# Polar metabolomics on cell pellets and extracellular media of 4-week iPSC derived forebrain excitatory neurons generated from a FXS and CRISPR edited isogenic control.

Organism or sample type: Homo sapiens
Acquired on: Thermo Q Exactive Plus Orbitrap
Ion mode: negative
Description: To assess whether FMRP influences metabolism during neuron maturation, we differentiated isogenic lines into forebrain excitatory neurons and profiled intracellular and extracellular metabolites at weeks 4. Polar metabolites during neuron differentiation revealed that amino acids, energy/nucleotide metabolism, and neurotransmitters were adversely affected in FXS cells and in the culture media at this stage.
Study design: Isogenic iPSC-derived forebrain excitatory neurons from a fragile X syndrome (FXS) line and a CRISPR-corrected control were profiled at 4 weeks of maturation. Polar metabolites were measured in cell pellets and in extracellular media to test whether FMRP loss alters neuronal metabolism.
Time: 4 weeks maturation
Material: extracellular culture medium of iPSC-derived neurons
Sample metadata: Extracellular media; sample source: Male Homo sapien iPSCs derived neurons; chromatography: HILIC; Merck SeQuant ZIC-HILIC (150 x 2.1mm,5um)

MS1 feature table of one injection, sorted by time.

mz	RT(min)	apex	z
152.082	9.50	9.5e4	-
201.041	9.50	9.1e4	-
505.212	9.50	8.8e4	-
163.024	9.52	7.5e5	-
193.047	9.52	2.7e5	-
193.022	9.52	1.5e5	-
507.024	9.53	1.2e5	1
529.020	9.55	2.1e5	1
335.043	9.55	1.5e5	-
193.015	9.55	1.3e5	-
215.009	9.55	9.6e4	-
185.118	9.55	8.5e4	-
381.085	9.55	1.3e5	-
291.013	9.57	5.4e5	1
332.969	9.57	1.8e5	-
212.075	9.57	9.0e4	-
376.975	9.57	8.4e4	-
115.002	9.60	3.6e5	-
482.096	9.60	2.0e5	-
390.972	9.60	1.2e5	-
213.186	9.60	1.0e5	-
410.972	9.60	9.2e4	-
296.045	9.62	2.5e5	-
314.958	9.62	2.4e5	1
432.954	9.62	1.1e5	-
368.990	9.62	1.0e5	-
250.057	9.67	2.2e5	-
146.046	9.67	1.1e5	-
206.068	9.67	8.8e4	-
314.906	9.71	1.5e5	-
165.018	9.71	1.1e5	-
194.946	9.76	3.9e5	-
176.935	9.76	2.8e5	-
149.008	9.76	1.9e5	-
236.903	9.76	9.5e4	-
276.895	9.76	9.2e4	-
118.950	9.79	1.4e5	-
176.941	9.79	1.1e5	-
94.992	9.79	8.6e4	-
252.924	9.81	3.0e5	-
254.913	9.81	2.3e5	-
336.888	9.81	1.4e5	-
76.987	9.81	1.1e5	-
174.946	9.83	6.3e5	-
135.029	9.83	5.7e5	-
216.928	9.83	4.6e5	-
234.914	9.83	2.3e5	-
198.917	9.83	1.2e5	-
152.985	9.83	1.2e5	-
126.055	9.83	9.3e4	-
238.910	9.86	1.2e5	-
172.070	9.86	1.0e5	-
103.998	9.86	9.0e4	-
330.902	9.86	9.1e4	-
311.169	9.88	3.2e5	-
325.185	9.88	3.0e5	-
312.892	9.88	1.4e5	-
104.034	9.88	1.2e5	-
297.153	9.91	1.4e5	-
189.051	9.93	2.7e5	-
170.996	9.93	2.0e5	-
263.098	9.95	2.8e5	-
136.949	9.95	1.5e5	-
265.148	9.95	1.3e5	-
228.089	9.98	5.0e5	-
213.985	9.98	3.1e5	-
243.100	9.98	2.8e5	-
255.100	9.98	2.5e5	-
215.093	9.98	2.2e5	-
192.077	9.98	2.1e5	-
267.100	9.98	1.9e5	-
144.019	9.98	1.9e5	-
158.943	9.98	1.8e5	-
220.084	9.98	1.8e5	-
123.030	9.98	1.5e5	-
271.095	9.98	1.4e5	-
222.078	9.98	1.4e5	-
149.082	9.98	1.4e5	-
221.068	9.98	1.2e5	-
273.111	9.98	1.2e5	-
268.096	9.98	1.2e5	-
239.069	9.98	1.2e5	-
214.109	9.98	1.2e5	-
168.077	9.98	1.2e5	-
238.084	9.98	1.1e5	-
227.094	9.98	1.1e5	-
297.111	9.98	1.0e5	-
204.077	9.98	9.0e4	-
260.116	9.98	8.7e4	-
138.019	9.98	8.7e4	-
226.084	9.98	8.6e4	-
214.073	10.00	5.9e5	-
117.020	10.00	4.3e5	-
263.125	10.00	4.2e5	1
196.062	10.00	4.2e5	-
120.019	10.00	4.1e5	-
147.030	10.00	3.8e5	-
176.046	10.00	3.5e5	-
203.057	10.00	3.4e5	-
193.072	10.00	3.3e5	-
191.093	10.00	3.1e5	-
135.019	10.00	3.1e5	-
151.062	10.00	2.9e5	-
281.108	10.00	2.9e5	-
217.073	10.00	2.7e5	-
149.035	10.00	2.7e5	-
172.051	10.00	2.7e5	-
143.035	10.00	2.6e5	-
115.029	10.00	2.5e5	-
162.030	10.00	2.5e5	-
218.068	10.00	2.4e5	-
170.046	10.00	2.3e5	-
180.077	10.00	2.2e5	-
182.046	10.00	2.2e5	-
190.062	10.00	2.2e5	-
212.057	10.00	2.2e5	-
149.054	10.00	2.1e5	-
115.014	10.00	2.0e5	-
189.041	10.00	2.0e5	-
147.055	10.00	2.0e5	-
197.083	10.00	1.9e5	-
186.067	10.00	1.6e5	-
164.065	10.00	1.6e5	-
158.054	10.00	1.6e5	-
207.088	10.00	1.6e5	-
155.045	10.00	1.5e5	-
206.068	10.00	1.5e5	-
119.035	10.00	1.5e5	-
215.057	10.00	1.5e5	-
187.073	10.00	1.4e5	-
188.082	10.00	1.4e5	-
201.089	10.00	1.4e5	-
217.084	10.00	1.4e5	-
168.041	10.00	1.4e5	-
119.043	10.00	1.4e5	-
97.003	10.00	1.4e5	-
146.046	10.00	1.3e5	-
108.032	10.00	1.3e5	-
160.070	10.00	1.3e5	-
135.038	10.00	1.3e5	-
182.056	10.00	1.3e5	-
149.071	10.00	1.3e5	-
349.137	10.00	1.2e5	-
216.052	10.00	1.2e5	-
164.057	10.00	1.1e5	-
187.081	10.00	1.1e5	-
124.014	10.00	1.0e5	-
106.036	10.00	1.0e5	-
110.071	10.00	1.0e5	-
139.014	10.00	1.0e5	-
167.057	10.00	1.0e5	-
181.072	10.00	9.8e4	-
207.052	10.00	9.5e4	-
139.061	10.00	9.2e4	-
152.082	10.00	8.9e4	-
145.040	10.00	8.7e4	-
239.105	10.01	2.4e5	-
238.073	10.01	9.2e4	-
264.101	10.03	1.6e5	-
96.044	10.03	1.0e5	-
296.127	10.03	9.4e4	-
307.115	10.03	8.7e4	-
136.961	10.05	1.2e5	-
158.035	10.07	4.3e5	-
225.089	10.07	4.1e5	-
135.030	10.07	3.9e5	-
237.089	10.07	3.2e5	-
230.105	10.07	3.2e5	-
241.084	10.07	3.0e5	-
226.073	10.07	3.0e5	-
232.084	10.07	2.9e5	-
229.084	10.07	2.6e5	-
242.105	10.07	2.6e5	-
240.089	10.07	2.5e5	-
230.068	10.07	2.4e5	-
244.084	10.07	2.4e5	-
282.111	10.07	2.3e5	-
253.084	10.07	2.3e5	-
223.073	10.07	2.2e5	-
257.116	10.07	2.2e5	-
269.116	10.07	2.0e5	-
252.100	10.07	2.0e5	-
174.041	10.07	1.8e5	-
258.100	10.07	1.8e5	-
246.100	10.07	1.7e5	-
174.030	10.07	1.7e5	-
259.095	10.07	1.6e5	-
180.041	10.07	1.6e5	-
227.068	10.07	1.5e5	-
226.110	10.07	1.4e5	-
231.100	10.07	1.4e5	-
256.084	10.07	1.4e5	-
281.116	10.07	1.4e5	-
187.098	10.07	1.3e5	-
163.050	10.07	1.3e5	-
278.116	10.07	1.3e5	-
234.100	10.07	1.3e5	-
257.080	10.07	1.3e5	-
199.098	10.07	1.3e5	-
285.111	10.07	1.2e5	-
229.073	10.07	1.2e5	-
242.068	10.07	1.2e5	-
165.066	10.07	1.2e5	-
208.062	10.07	1.2e5	-
252.089	10.07	1.1e5	-
270.111	10.07	1.1e5	-
195.051	10.07	1.1e5	-
197.046	10.07	1.1e5	-
103.998	10.07	1.1e5	-
270.100	10.07	1.0e5	-
245.079	10.07	1.0e5	-
298.106	10.07	1.0e5	-
235.074	10.07	1.0e5	-
256.095	10.07	1.0e5	-
244.120	10.07	9.7e4	-
240.100	10.07	9.6e4	-
131.060	10.07	9.4e4	-
235.083	10.07	9.3e4	-
276.100	10.07	9.1e4	-
254.116	10.07	8.7e4	-
265.085	10.07	8.6e4	-
233.104	10.07	8.5e4	-
279.100	10.07	8.5e4	-
243.089	10.07	8.4e4	-
196.928	10.10	9.0e4	-
136.039	10.10	8.8e4	-
155.065	10.12	1.3e5	-
425.081	10.17	1.3e5	1
119.035	10.17	9.8e4	-
303.084	10.19	3.1e5	1
260.893	10.19	1.2e5	-
285.073	10.19	1.1e5	-
118.997	10.19	1.0e5	-
90.026	10.19	8.9e4	-
199.969	10.22	7.7e5	-
156.066	10.22	1.0e5	-
219.562	10.24	3.2e5	2
162.959	10.24	1.4e5	-
462.115	10.24	9.8e4	-
224.916	10.27	9.9e4	-
94.003	10.29	6.7e5	-
138.030	10.29	5.7e5	-
117.020	10.29	5.0e5	-
114.018	10.29	4.6e5	-
160.062	10.29	3.8e5	-
76.003	10.29	3.8e5	-
115.014	10.29	2.9e5	-
97.003	10.29	2.4e5	-
79.029	10.29	2.1e5	-
168.041	10.29	1.8e5	-
136.014	10.29	1.8e5	-
223.074	10.29	1.6e5	-
94.040	10.29	1.6e5	-
106.048	10.29	1.6e5	-
137.054	10.29	1.4e5	-
160.070	10.29	1.4e5	-
135.038	10.29	1.3e5	-
176.065	10.29	1.2e5	-
215.057	10.29	1.2e5	-
124.014	10.29	1.2e5	-
194.057	10.29	1.2e5	-
85.039	10.29	1.1e5	-
96.044	10.29	1.1e5	-
173.957	10.29	1.0e5	-
186.041	10.29	1.0e5	-
73.016	10.29	9.8e4	-
140.034	10.29	8.5e4	-
80.010	10.29	8.5e4	-
154.946	10.32	2.7e5	-
225.985	10.32	1.2e5	-
208.934	10.34	9.9e4	-
232.925	10.36	1.2e5	-
176.941	10.36	1.1e5	-
243.100	10.39	2.3e5	-
229.084	10.39	2.1e5	-
218.068	10.39	2.0e5	-
197.083	10.39	1.5e5	-
141.020	10.39	9.8e4	-
144.066	10.39	9.0e4	-
280.096	10.39	8.6e4	-
128.071	10.41	1.1e5	-
194.905	10.41	8.6e4	-
117.020	10.44	4.3e5	-
176.046	10.44	2.7e5	-
118.004	10.44	2.4e5	-
143.035	10.44	2.4e5	-
115.029	10.44	1.9e5	-
170.046	10.44	1.9e5	-
141.030	10.44	1.8e5	-
146.046	10.44	1.7e5	-
144.019	10.44	1.6e5	-
220.084	10.44	1.6e5	-
93.045	10.44	1.5e5	-
141.066	10.44	1.5e5	-
206.068	10.44	1.4e5	-
178.073	10.44	1.4e5	-
186.067	10.44	1.3e5	-
131.043	10.44	1.3e5	-
182.056	10.44	1.3e5	-
125.071	10.44	1.3e5	-
168.077	10.44	1.2e5	-
149.082	10.44	1.2e5	-
106.036	10.44	1.2e5	-
163.050	10.44	1.1e5	-
121.003	10.44	1.1e5	-
180.041	10.44	1.1e5	-
149.071	10.44	1.1e5	-
72.992	10.44	1.1e5	-
197.058	10.44	1.0e5	-
167.045	10.44	1.0e5	-
195.067	10.44	1.0e5	-
123.066	10.44	9.9e4	-
216.052	10.44	9.9e4	-
174.030	10.44	9.8e4	-
129.045	10.44	9.7e4	-
139.014	10.44	9.7e4	-
170.072	10.44	9.6e4	-
124.014	10.44	9.0e4	-
192.088	10.44	8.9e4	-
240.100	10.44	8.7e4	-
101.034	10.44	8.6e4	-
135.030	10.46	4.3e5	-
256.991	10.46	4.1e5	1
104.024	10.46	2.2e5	-
189.041	10.46	1.7e5	-
132.039	10.46	1.7e5	-
174.041	10.46	1.4e5	-
109.003	10.46	1.3e5	-
201.089	10.46	1.3e5	-
119.035	10.46	1.3e5	-
164.065	10.46	1.2e5	-
84.019	10.46	1.2e5	-
217.084	10.46	1.1e5	-
181.051	10.46	1.1e5	-
127.014	10.46	1.1e5	-
123.038	10.46	9.9e4	-
122.054	10.46	9.5e4	-
188.046	10.46	9.5e4	-
151.070	10.46	8.6e4	-
343.113	10.48	9.7e4	-
165.040	10.53	5.6e5	-
209.030	10.53	2.4e5	-
374.950	10.53	1.8e5	-
236.981	10.54	1.2e5	-
410.946	10.56	3.9e5	1
276.973	10.56	3.4e5	1
313.004	10.56	2.3e5	1
298.955	10.56	1.2e5	-
175.024	10.58	1.2e5	-
288.950	10.58	3.2e5	-
210.972	10.60	1.6e5	-
191.019	10.63	6.6e5	1
390.982	10.63	9.1e4	-
510.990	10.63	4.1e5	1
256.996	10.65	1.8e5	-
216.918	10.65	1.4e5	-
270.926	10.65	1.4e5	-
158.934	10.65	1.3e5	-
238.901	10.65	8.8e4	-
374.941	10.66	1.8e5	1
138.970	10.68	4.9e5	-
238.891	10.68	9.6e4	-
472.908	10.68	8.6e4	-
96.964	10.73	1.6e5	-
96.949	10.73	1.3e5	-
118.040	10.75	7.1e5	-
96.955	10.75	5.3e5	-
96.952	10.75	2.7e5	-
96.928	10.75	2.3e5	-
117.018	10.75	1.7e5	-
135.030	10.75	1.7e5	-
97.958	10.77	7.5e5	-
195.926	10.77	3.8e5	-
236.884	10.77	2.2e5	-
254.894	10.77	1.8e5	-
176.916	10.80	4.9e5	-
314.865	10.80	3.1e5	1
79.956	10.80	2.6e5	-
434.814	10.80	1.5e5	-
330.842	10.80	1.4e5	-
314.877	10.80	1.3e5	-
218.905	10.82	2.1e5	-
175.936	10.82	1.1e5	-
336.859	10.85	6.0e5	-
456.809	10.85	2.2e5	-
232.883	10.85	1.7e5	-
176.932	10.85	1.3e5	-
108.019	10.87	5.4e5	-
94.003	10.87	3.0e5	-
117.020	10.87	2.2e5	-
76.003	10.87	1.4e5	-
176.046	10.87	1.2e5	-
149.054	10.87	9.3e4	-
118.941	10.89	5.2e5	-
136.939	10.89	1.3e5	-
173.008	10.92	4.1e5	-
294.994	10.92	3.8e5	1
252.915	10.92	2.1e5	-
270.926	10.92	1.5e5	-
293.998	10.92	1.2e5	-
